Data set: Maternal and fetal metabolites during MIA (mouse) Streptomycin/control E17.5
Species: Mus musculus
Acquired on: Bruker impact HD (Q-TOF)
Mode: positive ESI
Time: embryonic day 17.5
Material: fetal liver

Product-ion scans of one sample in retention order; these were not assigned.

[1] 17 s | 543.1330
{"MZ": [100.918, 114.884, 155.084, 195.236, 199.063, 200.037, 201.937, 203.932, 205.997, 212.849, 280.075, 319.934, 363.924, 365.036, 365.109, 381.085, 394.038, 406.966, 418.911, 488.372, 525.375, 543.134],
 "h": [1, 1, 1, 1, 1, 1, 6, 3, 1, 2, 1, 1, 1, 1, 16, 1, 1, 1, 1, 1, 1, 100]}

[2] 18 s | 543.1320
{"MZ": [127.038, 146.978, 163.061, 201.936, 228.907, 232.179, 251.095, 269.072, 290.049, 300.163, 306.093, 347.099, 348.095, 365.053, 365.106, 366.111, 379.120, 383.105, 540.177, 541.080, 541.169, 543.131],
 "h": [1, 1, 1, 2, 1, 1, 1, 1, 1, 1, 1, 1, 1, 1, 24, 2, 1, 1, 1, 1, 16, 100]}

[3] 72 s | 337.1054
{"MZ": [128.025, 131.000, 189.875, 198.902, 247.005, 275.948, 302.070, 325.098, 335.120, 335.215, 337.101],
 "h": [14, 11, 6, 10, 11, 10, 8, 14, 9, 14, 100]}

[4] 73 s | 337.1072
{"MZ": [105.001, 149.008, 192.894, 220.954, 247.055, 251.053, 263.904, 288.953, 295.046, 335.162, 337.104],
 "h": [7, 6, 6, 7, 14, 6, 5, 10, 12, 6, 100]}

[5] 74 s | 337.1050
{"MZ": [124.041, 140.014, 151.011, 201.872, 202.014, 215.005, 219.025, 248.753, 273.095, 273.946, 275.148, 297.322, 308.938, 320.062, 324.850, 327.965, 328.016, 335.226, 337.104],
 "h": [8, 6, 8, 6, 6, 4, 9, 12, 5, 7, 7, 5, 5, 6, 7, 7, 8, 6, 100]}

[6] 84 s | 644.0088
{"MZ": [209.102, 258.981, 349.006, 349.905, 365.112, 472.950, 480.010, 481.956, 483.910, 484.011, 497.509, 498.857, 509.503, 540.065, 541.935, 570.352, 575.978, 597.832, 598.126, 633.441, 644.015],
 "h": [15, 7, 7, 8, 7, 8, 8, 10, 7, 7, 12, 11, 10, 8, 6, 8, 14, 10, 11, 5, 100]}

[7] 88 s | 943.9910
{"MZ": [372.054, 402.863, 507.818, 511.840, 600.514, 733.170, 746.923, 751.950, 761.904, 775.337, 810.819, 819.381, 838.439, 847.863, 873.172, 923.023, 924.395, 928.186, 943.996],
 "h": [8, 8, 11, 8, 9, 6, 9, 8, 8, 6, 5, 6, 8, 11, 6, 6, 10, 4, 100]}

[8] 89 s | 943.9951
{"MZ": [347.047, 347.863, 425.844, 431.884, 437.000, 519.231, 541.248, 542.420, 543.343, 549.225, 557.324, 654.465, 685.961, 758.665, 777.755, 826.355, 832.089, 931.475, 943.988],
 "h": [9, 7, 10, 8, 9, 11, 6, 11, 9, 8, 5, 14, 10, 8, 6, 7, 5, 6, 100]}

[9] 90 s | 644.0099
{"MZ": [315.010, 317.901, 347.879, 353.301, 412.960, 483.730, 513.711, 545.994, 550.774, 558.983, 583.111, 644.009],
 "h": [5, 10, 9, 10, 17, 5, 10, 11, 7, 12, 12, 100]}

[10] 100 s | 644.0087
{"MZ": [80.944, 284.963, 297.911, 300.890, 383.998, 389.112, 408.837, 421.428, 435.952, 462.007, 472.491, 504.457, 507.045, 509.939, 542.371, 563.777, 590.816, 644.011],
 "h": [7, 12, 11, 12, 11, 5, 5, 9, 7, 9, 8, 8, 11, 9, 7, 6, 7, 100]}

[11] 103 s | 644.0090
{"MZ": [112.051, 312.045, 327.115, 349.070, 365.028, 378.938, 396.426, 398.848, 420.889, 422.865, 432.948, 459.433, 472.406, 479.139, 479.837, 494.393, 551.970, 557.429, 568.442, 574.902, 597.847, 644.012],
 "h": [10, 7, 7, 7, 6, 10, 10, 7, 8, 7, 9, 17, 7, 8, 11, 14, 7, 12, 9, 9, 7, 100]}

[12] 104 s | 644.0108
{"MZ": [321.094, 345.137, 358.883, 366.922, 406.944, 442.876, 468.919, 476.737, 480.994, 510.429, 517.908, 530.419, 537.032, 550.404, 577.738, 584.203, 592.193, 622.132, 627.110, 644.015],
 "h": [9, 12, 13, 16, 7, 7, 11, 7, 12, 14, 13, 7, 9, 12, 10, 10, 8, 5, 8, 100]}

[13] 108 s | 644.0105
{"MZ": [311.055, 324.025, 365.102, 365.428, 373.906, 386.834, 418.930, 467.909, 471.899, 481.910, 508.894, 551.971, 552.929, 567.015, 644.003],
 "h": [9, 10, 14, 6, 11, 8, 9, 9, 8, 8, 11, 5, 5, 6, 100]}

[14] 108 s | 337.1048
{"MZ": [178.913, 185.852, 210.045, 239.060, 244.953, 247.012, 255.935, 263.002, 266.967, 271.000, 272.061, 278.960, 284.969, 304.966, 309.966, 317.966, 320.931, 324.960, 335.255, 337.104],
 "h": [9, 7, 5, 5, 8, 9, 5, 5, 9, 11, 8, 15, 6, 10, 8, 7, 11, 5, 6, 100]}

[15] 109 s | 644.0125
{"MZ": [181.930, 199.981, 259.884, 294.872, 301.022, 329.075, 392.930, 396.872, 396.921, 422.762, 440.944, 446.935, 491.424, 515.826, 519.380, 522.445, 528.453, 533.240, 552.961, 576.717, 642.330, 644.015],
 "h": [10, 9, 13, 7, 7, 10, 8, 7, 8, 8, 6, 10, 7, 12, 9, 8, 14, 16, 7, 10, 7, 100]}

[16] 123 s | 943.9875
{"MZ": [135.000, 177.015, 211.069, 216.062, 383.287, 566.903, 576.877, 587.721, 624.978, 638.679, 674.741, 729.453, 758.898, 758.955, 772.016, 773.369, 792.288, 792.752, 804.955, 827.927, 849.156, 943.992],
 "h": [8, 7, 7, 7, 7, 6, 8, 7, 6, 5, 6, 11, 7, 7, 6, 9, 11, 5, 5, 6, 5, 100]}

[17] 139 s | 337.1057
{"MZ": [116.961, 153.061, 158.992, 206.104, 215.022, 223.030, 258.891, 263.006, 293.874, 309.834, 335.102, 337.105],
 "h": [7, 6, 8, 12, 9, 6, 7, 7, 10, 10, 5, 100]}

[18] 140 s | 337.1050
{"MZ": [83.023, 115.034, 226.982, 253.247, 255.994, 263.008, 279.075, 293.062, 315.905, 335.077],
 "h": [54, 52, 89, 65, 78, 100, 46, 61, 24, 57]}

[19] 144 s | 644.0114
{"MZ": [176.919, 242.883, 265.890, 293.060, 300.067, 308.958, 325.243, 333.205, 337.104, 430.886, 480.451, 486.925, 490.900, 495.284, 504.892, 538.557, 547.872, 565.409, 624.380, 640.881, 644.006],
 "h": [7, 9, 9, 5, 8, 7, 9, 13, 5, 7, 11, 7, 4, 8, 9, 8, 7, 7, 6, 4, 100]}

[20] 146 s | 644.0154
{"MZ": [132.984, 136.057, 239.044, 290.963, 299.038, 326.951, 333.798, 365.102, 366.825, 381.954, 425.929, 439.415, 442.952, 475.862, 492.931, 497.050, 534.965, 536.826, 544.629, 546.879, 564.896, 644.018],
 "h": [12, 13, 11, 9, 10, 9, 13, 7, 7, 9, 10, 8, 7, 14, 9, 11, 10, 8, 7, 9, 8, 100]}

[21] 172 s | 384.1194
{"MZ": [100.021, 162.074, 174.988, 176.988, 188.052, 192.050, 192.888, 223.105, 225.057, 228.984, 234.059, 239.239, 252.075, 253.061, 253.082, 260.947, 271.022, 293.053, 312.931, 359.199],
 "h": [8, 5, 7, 8, 8, 7, 6, 7, 8, 11, 6, 18, 100, 6, 6, 8, 8, 9, 9, 7]}

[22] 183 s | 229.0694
{"MZ": [86.095, 124.956, 126.130, 133.033, 170.057, 173.042, 175.039, 186.993, 190.013, 197.015, 201.093, 206.034, 214.074, 219.033, 223.017, 229.070],
 "h": [4, 7, 6, 8, 4, 4, 5, 6, 4, 5, 5, 5, 4, 4, 6, 100]}

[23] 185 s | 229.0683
{"MZ": [100.971, 116.072, 118.940, 173.084, 181.950, 194.076, 201.091, 225.054, 229.068],
 "h": [11, 6, 6, 6, 4, 6, 4, 6, 100]}

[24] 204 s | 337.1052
{"MZ": [118.082, 120.062, 131.001, 162.057, 194.120, 245.995, 247.079, 255.992, 258.016, 263.019, 263.067, 267.036, 275.141, 288.158, 300.993, 301.127, 320.114, 321.175, 331.220, 335.070, 335.103, 337.110],
 "h": [14, 10, 8, 12, 16, 8, 11, 10, 9, 11, 12, 10, 16, 10, 13, 9, 11, 15, 9, 9, 11, 100]}

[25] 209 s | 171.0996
{"MZ": [81.071, 102.972, 122.018, 128.070, 130.007, 146.049, 147.054, 150.016, 163.982, 171.099],
 "h": [8, 6, 5, 9, 6, 12, 11, 45, 7, 100]}

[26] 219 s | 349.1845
{"MZ": [175.025, 175.072, 177.024, 182.028, 192.922, 196.078, 212.038, 218.077, 219.060, 221.064, 224.976, 237.118, 243.130, 253.103, 266.968, 267.027, 279.116, 285.997, 305.129, 329.173, 347.301, 349.182],
 "h": [6, 5, 8, 7, 5, 5, 5, 7, 5, 6, 11, 8, 6, 9, 7, 5, 7, 7, 5, 6, 7, 100]}

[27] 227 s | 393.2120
{"MZ": [85.030, 100.026, 150.013, 183.085, 199.052, 222.121, 249.024, 272.135, 275.092, 275.151, 284.006, 301.813, 315.860, 337.112, 345.075, 357.431, 359.182, 361.839, 368.677, 388.875, 390.678, 393.214],
 "h": [7, 6, 5, 8, 6, 8, 5, 6, 5, 7, 8, 9, 6, 6, 6, 6, 6, 7, 6, 7, 12, 100]}

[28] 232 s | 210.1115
{"MZ": [98.061, 128.980, 135.019, 145.047, 157.030, 185.044, 186.941, 191.072, 195.002, 210.109],
 "h": [7, 5, 8, 8, 4, 9, 5, 5, 9, 100]}

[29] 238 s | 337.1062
{"MZ": [113.849, 130.046, 139.014, 139.112, 144.101, 172.954, 179.048, 187.080, 197.165, 208.097, 226.102, 262.998, 264.905, 272.916, 292.107, 299.144, 308.920, 316.686, 320.188, 327.153, 335.255, 337.105],
 "h": [6, 11, 12, 8, 7, 8, 8, 8, 10, 12, 10, 9, 7, 9, 7, 7, 9, 8, 7, 8, 8, 100]}

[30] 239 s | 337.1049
{"MZ": [84.080, 86.096, 133.998, 147.062, 155.063, 162.022, 169.023, 179.051, 186.026, 188.104, 195.133, 201.009, 217.033, 228.002, 229.084, 261.017, 275.119, 300.134, 306.928, 329.716, 335.217, 337.102],
 "h": [10, 15, 9, 6, 11, 6, 13, 8, 7, 7, 6, 14, 7, 7, 10, 11, 6, 12, 11, 12, 7, 100]}

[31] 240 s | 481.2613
{"MZ": [86.096, 104.051, 119.087, 138.078, 145.875, 215.126, 259.953, 267.999, 272.142, 281.056, 297.197, 323.076, 330.950, 343.030, 398.909, 407.227, 409.337, 411.168, 440.968, 478.224, 479.278, 481.264],
 "h": [6, 5, 5, 5, 5, 5, 4, 6, 4, 6, 5, 4, 5, 5, 4, 5, 4, 5, 4, 5, 12, 100]}

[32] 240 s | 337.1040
{"MZ": [118.001, 120.080, 149.009, 169.015, 191.147, 200.012, 216.058, 240.959, 244.000, 244.024, 244.128, 269.859, 289.060, 297.952, 303.240, 306.983, 320.034, 335.085, 335.157, 337.105],
 "h": [10, 10, 5, 5, 6, 7, 6, 10, 6, 4, 5, 14, 5, 8, 5, 5, 5, 3, 4, 100]}

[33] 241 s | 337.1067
{"MZ": [84.960, 139.091, 165.001, 166.976, 169.021, 170.091, 180.016, 209.011, 215.123, 217.068, 234.037, 238.085, 254.009, 259.052, 263.008, 266.961, 279.139, 281.071, 297.327, 327.112, 335.132, 337.108],
 "h": [9, 13, 13, 8, 14, 12, 11, 13, 9, 10, 18, 13, 17, 11, 12, 9, 9, 10, 11, 10, 12, 100]}

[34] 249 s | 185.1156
{"MZ": [115.970, 136.946, 143.960, 143.985, 148.056, 149.060, 159.971, 160.975, 163.116, 185.115],
 "h": [13, 6, 7, 9, 12, 8, 8, 7, 7, 100]}

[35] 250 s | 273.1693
{"MZ": [149.068, 164.984, 181.988, 191.180, 195.063, 205.029, 214.106, 230.001, 238.094, 247.038, 258.161, 271.159, 273.168],
 "h": [6, 7, 10, 14, 17, 11, 9, 7, 11, 7, 9, 5, 100]}

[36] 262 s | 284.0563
{"MZ": [111.114, 125.026, 127.035, 136.930, 149.045, 151.002, 163.111, 171.984, 176.968, 177.080, 183.886, 184.115, 185.168, 186.197, 189.032, 196.967, 214.948, 220.990, 240.066, 246.028, 263.007, 282.276],
 "h": [47, 58, 45, 27, 62, 55, 52, 55, 40, 57, 30, 48, 23, 35, 40, 52, 40, 58, 100, 38, 43, 28]}

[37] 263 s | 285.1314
{"MZ": [95.085, 101.941, 149.010, 152.065, 182.117, 194.100, 198.064, 198.946, 208.833, 209.050, 210.048, 211.067, 239.155, 240.076, 241.047, 243.004, 245.064, 245.214, 254.093, 260.301, 261.063, 285.132],
 "h": [7, 4, 3, 5, 3, 4, 8, 5, 3, 9, 4, 5, 6, 10, 5, 4, 5, 9, 5, 6, 6, 100]}

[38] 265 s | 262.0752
{"MZ": [112.021, 113.056, 128.978, 134.998, 149.010, 158.031, 168.980, 170.053, 170.079, 174.057, 181.014, 184.065, 189.037, 206.033, 216.065, 218.076, 218.958, 224.049, 236.121, 239.992, 257.011, 262.076],
 "h": [13, 20, 15, 11, 23, 14, 15, 12, 100, 19, 11, 13, 11, 11, 69, 17, 12, 17, 11, 12, 14, 46]}

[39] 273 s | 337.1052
{"MZ": [98.984, 123.063, 149.017, 158.995, 170.025, 180.975, 183.038, 205.995, 212.099, 235.942, 252.915, 258.018, 264.987, 268.981, 272.158, 281.107, 304.136, 310.193, 315.021, 327.164, 335.257, 337.106],
 "h": [8, 6, 5, 6, 7, 5, 4, 7, 5, 7, 5, 7, 6, 5, 5, 7, 5, 8, 5, 6, 6, 100]}

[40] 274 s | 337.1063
{"MZ": [87.043, 167.033, 172.047, 174.987, 175.014, 219.020, 220.071, 237.058, 253.977, 254.988, 264.013, 265.077, 265.194, 266.061, 281.945, 284.000, 294.968, 305.152, 310.023, 335.138, 335.167, 337.106],
 "h": [3, 3, 3, 4, 4, 3, 3, 4, 3, 3, 4, 4, 3, 6, 3, 3, 3, 4, 3, 3, 4, 100]}

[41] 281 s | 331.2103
{"MZ": [128.990, 136.931, 149.062, 169.984, 171.146, 176.042, 177.094, 182.956, 187.235, 189.109, 201.988, 227.062, 264.950, 270.083, 284.048, 284.098, 285.044, 290.892, 306.041, 329.147, 329.191, 331.207],
 "h": [15, 12, 39, 15, 10, 9, 10, 9, 8, 12, 9, 23, 13, 11, 10, 12, 13, 11, 22, 10, 16, 100]}

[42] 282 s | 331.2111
{"MZ": [112.922, 114.922, 131.001, 149.019, 191.027, 210.937, 241.007, 241.078, 258.912, 259.104, 263.080, 275.056, 285.849, 291.090, 293.056, 294.078, 310.009, 311.152, 311.200, 315.163, 329.198, 331.211],
 "h": [4, 4, 4, 5, 5, 5, 6, 5, 6, 7, 5, 4, 5, 6, 6, 8, 5, 7, 5, 5, 15, 100]}

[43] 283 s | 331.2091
{"MZ": [140.154, 145.047, 149.014, 149.059, 164.988, 175.075, 177.013, 191.025, 192.986, 200.000, 217.064, 250.127, 253.140, 257.011, 263.049, 267.977, 283.082, 291.132, 314.152, 329.085, 329.189, 331.209],
 "h": [7, 4, 4, 13, 2, 4, 3, 3, 5, 3, 3, 4, 5, 5, 4, 3, 3, 5, 3, 3, 18, 100]}

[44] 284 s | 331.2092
{"MZ": [109.100, 131.035, 149.058, 160.091, 165.098, 167.953, 177.011, 208.077, 233.039, 238.935, 241.020, 287.991, 293.026, 304.971, 313.166, 313.202, 316.171, 317.976, 320.046, 323.943, 329.196, 331.209],
 "h": [4, 3, 14, 3, 4, 4, 6, 4, 4, 3, 4, 3, 4, 3, 4, 4, 4, 3, 3, 6, 9, 100]}

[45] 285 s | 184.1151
{"MZ": [77.005, 77.038, 81.071, 83.083, 97.967, 112.027, 129.072, 131.973, 137.105, 141.961, 143.090, 147.026, 150.970, 159.969, 160.058, 161.099, 163.002, 163.116, 166.980, 179.110, 180.112, 184.116],
 "h": [15, 11, 20, 14, 17, 26, 12, 10, 20, 26, 12, 15, 18, 54, 14, 55, 10, 24, 14, 15, 12, 100]}

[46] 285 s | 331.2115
{"MZ": [105.034, 109.100, 111.046, 127.113, 144.104, 149.035, 149.060, 165.008, 173.080, 181.964, 188.067, 191.008, 199.069, 202.992, 206.042, 235.108, 261.969, 271.152, 281.112, 302.113, 329.169, 329.199],
 "h": [21, 77, 25, 100, 41, 27, 77, 26, 25, 33, 25, 33, 28, 23, 25, 22, 26, 50, 25, 22, 28, 66]}

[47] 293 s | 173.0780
{"MZ": [93.023, 102.965, 122.017, 131.928, 131.998, 133.006, 148.973, 149.940, 150.011, 162.001, 166.014, 171.026, 173.080],
 "h": [10, 5, 10, 7, 24, 8, 13, 10, 39, 8, 14, 11, 100]}

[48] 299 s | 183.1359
{"MZ": [97.970, 112.029, 113.964, 115.984, 141.957, 147.047, 149.073, 152.018, 158.967, 159.972, 164.877, 170.921, 177.985, 183.133],
 "h": [17, 10, 10, 11, 19, 15, 15, 11, 11, 27, 12, 6, 8, 100]}

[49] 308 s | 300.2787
{"MZ": [135.124, 141.145, 181.047, 194.035, 204.002, 209.142, 210.158, 210.964, 215.962, 227.188, 231.103, 236.166, 251.129, 255.107, 258.096, 260.156, 261.184, 265.058, 285.263, 291.015, 292.201, 300.279],
 "h": [11, 16, 7, 7, 9, 16, 9, 10, 9, 13, 10, 8, 10, 17, 13, 7, 10, 8, 7, 13, 8, 100]}

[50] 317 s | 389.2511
{"MZ": [166.960, 171.970, 189.006, 192.888, 193.954, 221.973, 249.005, 278.858, 293.120, 295.105, 300.028, 302.951, 312.874, 314.131, 319.949, 320.958, 353.908, 357.213, 369.988, 387.189, 387.226, 389.253],
 "h": [6, 5, 7, 5, 4, 6, 4, 3, 7, 3, 5, 5, 4, 4, 4, 4, 4, 4, 4, 6, 5, 100]}

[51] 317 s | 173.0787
{"MZ": [90.887, 128.143, 132.010, 137.137, 148.981, 149.009, 149.939, 150.014, 155.109, 158.058, 161.066, 173.080],
 "h": [8, 11, 14, 11, 7, 6, 16, 100, 18, 11, 13, 76]}

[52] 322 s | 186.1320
{"MZ": [75.026, 76.026, 85.027, 129.973, 133.034, 145.086, 145.111, 160.047, 163.002, 163.081, 163.116, 164.061, 164.113, 170.014, 170.979, 173.047, 181.125, 186.133],
 "h": [15, 12, 12, 10, 12, 14, 19, 13, 17, 23, 100, 9, 12, 10, 11, 14, 11, 29]}

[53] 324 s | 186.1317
{"MZ": [75.025, 77.006, 77.030, 84.955, 107.052, 125.067, 128.098, 145.037, 145.103, 163.113, 164.115, 165.007, 166.977, 175.999, 181.019, 181.128, 183.022, 186.131],
 "h": [21, 12, 8, 4, 9, 7, 7, 11, 10, 100, 7, 18, 9, 4, 10, 58, 7, 69]}

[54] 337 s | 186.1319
{"MZ": [75.018, 93.014, 107.047, 119.003, 125.061, 125.989, 127.095, 128.987, 135.946, 145.103, 145.929, 157.994, 162.012, 163.001, 163.116, 163.942, 164.116, 164.987, 167.065, 181.125, 182.131, 186.133],
 "h": [14, 13, 14, 10, 10, 11, 21, 8, 7, 26, 12, 10, 17, 12, 100, 11, 46, 9, 12, 71, 18, 80]}

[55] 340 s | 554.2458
{"MZ": [135.003, 190.961, 218.986, 240.992, 266.034, 375.962, 383.155, 390.187, 403.025, 407.970, 424.333, 466.159, 489.136, 497.258, 500.245, 515.060, 520.214, 535.620, 536.237, 537.249, 538.292, 554.246],
 "h": [8, 10, 8, 8, 7, 9, 9, 8, 8, 8, 8, 9, 8, 7, 9, 7, 13, 7, 17, 16, 18, 100]}

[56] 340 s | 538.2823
{"MZ": [148.004, 149.997, 184.076, 229.935, 236.158, 259.942, 317.994, 359.220, 377.241, 387.343, 395.251, 401.392, 426.949, 445.934, 454.684, 474.897, 484.236, 485.247, 499.743, 502.255, 520.271, 538.276],
 "h": [16, 14, 16, 13, 12, 11, 10, 14, 11, 11, 15, 10, 11, 11, 16, 10, 11, 11, 11, 29, 20, 100]}

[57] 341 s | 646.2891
{"MZ": [112.075, 222.955, 238.774, 290.033, 354.954, 367.918, 435.678, 508.194, 518.226, 527.088, 537.583, 539.435, 548.461, 554.247, 554.572, 555.251, 566.480, 572.256, 587.527, 635.198, 643.995, 644.320],
 "h": [9, 9, 10, 13, 9, 9, 9, 16, 13, 9, 18, 15, 9, 100, 9, 36, 9, 28, 9, 10, 13, 10]}

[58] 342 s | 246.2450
{"MZ": [80.949, 86.990, 88.076, 106.087, 128.985, 131.003, 140.946, 167.020, 169.022, 173.988, 189.045, 213.053, 228.235, 229.141, 246.246],
 "h": [7, 7, 7, 7, 4, 5, 4, 7, 5, 8, 5, 7, 14, 8, 100]}

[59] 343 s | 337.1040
{"MZ": [131.081, 149.011, 151.013, 156.963, 213.160, 227.999, 228.996, 231.994, 238.917, 242.915, 258.863, 262.988, 267.169, 276.967, 280.029, 286.020, 302.066, 306.128, 307.070, 312.007, 335.216, 337.101],
 "h": [5, 6, 7, 7, 5, 6, 6, 7, 5, 5, 5, 9, 6, 7, 6, 5, 7, 10, 5, 5, 12, 100]}

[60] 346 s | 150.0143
{"MZ": [110.059, 122.017, 128.027, 132.101, 150.015],
 "h": [9, 10, 15, 28, 100]}

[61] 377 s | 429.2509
{"MZ": [98.978, 181.043, 195.103, 209.121, 210.122, 223.015, 237.112, 239.061, 249.199, 265.163, 269.009, 272.913, 293.020, 293.177, 294.193, 338.034, 350.153, 355.174, 357.096, 407.436, 411.190, 411.236],
 "h": [12, 13, 17, 43, 16, 13, 93, 15, 12, 12, 11, 10, 15, 65, 11, 10, 11, 19, 13, 15, 16, 100]}

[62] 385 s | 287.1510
{"MZ": [83.077, 112.854, 113.061, 114.066, 115.051, 139.116, 169.080, 194.006, 205.038, 214.994, 226.933, 227.011, 232.969, 241.937, 265.002, 278.030, 285.173],
 "h": [5, 4, 100, 7, 7, 7, 6, 5, 10, 11, 12, 7, 7, 10, 10, 6, 9]}

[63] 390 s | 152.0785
{"MZ": [89.061, 96.022, 97.991, 121.001, 129.045, 129.065, 133.914, 138.073, 139.029, 147.003, 148.976, 150.075, 152.080],
 "h": [21, 25, 18, 18, 21, 100, 10, 27, 17, 12, 10, 10, 23]}
